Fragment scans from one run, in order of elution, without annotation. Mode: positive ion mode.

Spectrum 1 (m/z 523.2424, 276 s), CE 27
523.2417 12
505.3452 10
185.0756 22
184.0720 100
105.1097 7
104.1064 28
86.0959 2

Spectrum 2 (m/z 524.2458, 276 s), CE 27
524.2437 4
506.3513 5
463.2154 6
339.2867 15
186.0766 9
185.0754 15
184.0720 100
167.9785 3
105.1094 3
104.1063 12

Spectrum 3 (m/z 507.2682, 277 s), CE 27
507.2682 100
359.1805 5

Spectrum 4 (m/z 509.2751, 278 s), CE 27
509.2749 100
453.2141 2
361.1867 2
360.1835 1

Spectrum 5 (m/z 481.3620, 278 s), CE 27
481.3621 100
452.2993 1
406.9364 1
406.8951 1
406.8475 1
355.2230 1
340.2903 16
339.2859 2
202.0926 1
95.0848 1

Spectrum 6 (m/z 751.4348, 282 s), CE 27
751.4342 100
409.0717 2
409.0443 2
328.8312 2

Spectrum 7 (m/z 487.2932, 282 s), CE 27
431.2319 9
375.1695 57
319.1075 11
171.1002 3
150.0981 4
149.0950 6
135.1070 13
134.1037 63
133.1004 100
91.0534 4

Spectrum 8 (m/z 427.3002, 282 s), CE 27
427.3001 100
401.0917 1
368.2852 1
351.1248 1
271.7287 1
266.2539 1
239.0490 1
91.9291 1
86.0312 1
85.0279 4

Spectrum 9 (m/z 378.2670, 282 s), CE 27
378.2674 73
337.2327 100
255.2300 36
249.1186 4
148.8495 6
148.8408 10
148.8296 4
144.9860 4
116.0700 17
89.0592 5

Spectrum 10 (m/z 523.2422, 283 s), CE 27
523.2421 32
505.3443 7
185.0756 23
184.0721 100
105.1096 6
104.1064 29

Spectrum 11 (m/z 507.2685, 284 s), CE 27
507.2684 100
359.1805 3

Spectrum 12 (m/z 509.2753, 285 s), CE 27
509.2751 100
453.2123 2
360.1837 1

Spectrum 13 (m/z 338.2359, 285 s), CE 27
338.2358 100
303.3027 1
150.0983 1
149.0950 1
121.1005 1
111.1163 1
109.1006 1
97.1006 1
95.0849 1
83.0850 1

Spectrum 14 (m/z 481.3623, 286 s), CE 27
481.3622 100
439.7601 1
435.9143 1
407.3437 2
406.9828 2
340.2908 18
310.2810 2
277.8635 1
133.0849 2
113.8434 2

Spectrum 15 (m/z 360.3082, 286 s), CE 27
342.3617 100
234.2783 34
203.1264 44
163.9483 34
157.8876 30
139.1118 31
96.8744 28
79.9837 31

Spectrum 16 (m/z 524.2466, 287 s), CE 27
184.0722 100

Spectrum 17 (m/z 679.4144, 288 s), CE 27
679.5502 1
679.5225 1
679.4136 100
679.3038 1
679.2768 1

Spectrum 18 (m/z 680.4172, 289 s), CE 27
680.4171 100
663.4489 1
607.3865 2
551.3246 2
495.2622 2

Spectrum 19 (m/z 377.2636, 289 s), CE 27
377.2632 100
328.3705 5
262.9620 4
203.9994 4
195.1212 7
180.0159 4
159.8545 4
133.0850 7
89.0592 14
78.9173 4

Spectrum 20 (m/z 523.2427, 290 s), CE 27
523.2421 25
505.3453 6
185.0756 22
184.0721 100
105.1097 5
104.1064 19
86.0959 2

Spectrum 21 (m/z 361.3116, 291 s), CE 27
259.0777 46
255.2311 100
165.1760 41
153.1116 45
149.0175 45
146.8643 38

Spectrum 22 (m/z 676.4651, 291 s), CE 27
529.3032 86
473.2408 60
472.2378 42
417.1782 59
416.1756 66
325.1892 60
324.1864 100
323.1829 68
268.1242 84
267.1208 83

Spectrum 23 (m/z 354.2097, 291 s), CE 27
336.3239 39
148.8706 16
148.8594 21
148.8467 32
148.8376 41
148.8264 27
132.9208 18
122.8506 17
109.1003 18
103.0748 100

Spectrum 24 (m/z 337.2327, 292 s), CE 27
337.2326 100
149.0953 1

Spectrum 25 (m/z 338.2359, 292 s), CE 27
338.2359 100
303.3020 1
123.1157 1
121.1003 1
109.1004 1
101.0590 1
97.1004 1
95.0851 1
83.0849 1
81.0692 1

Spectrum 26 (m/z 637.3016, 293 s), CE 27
637.3013 16
581.2389 100
525.1766 48
469.1145 7
393.0836 11
337.0215 7

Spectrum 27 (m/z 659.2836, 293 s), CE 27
659.2830 100
133.0852 1
89.0590 1

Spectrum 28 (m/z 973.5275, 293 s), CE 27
659.2833 19
337.2326 100

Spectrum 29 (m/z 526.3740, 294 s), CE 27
526.3710 3
508.3632 3
327.1991 7
186.0764 26
185.0757 39
184.0722 100
177.1113 3
133.0851 12
89.0593 7

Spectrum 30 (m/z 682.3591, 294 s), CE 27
637.3013 70
609.3904 6
581.2390 100
546.3494 18
525.1750 19
487.2764 19
410.0269 3
341.3032 5
184.0720 4
146.9809 7

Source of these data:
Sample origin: Helicoverpa armigera
Acquired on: Thermo Fusion Tribrid Orbitrap
Method: positive mode
Medium: artificial diet
Time: early response (0.5-6 h)
Material: whole larvae
Treatment: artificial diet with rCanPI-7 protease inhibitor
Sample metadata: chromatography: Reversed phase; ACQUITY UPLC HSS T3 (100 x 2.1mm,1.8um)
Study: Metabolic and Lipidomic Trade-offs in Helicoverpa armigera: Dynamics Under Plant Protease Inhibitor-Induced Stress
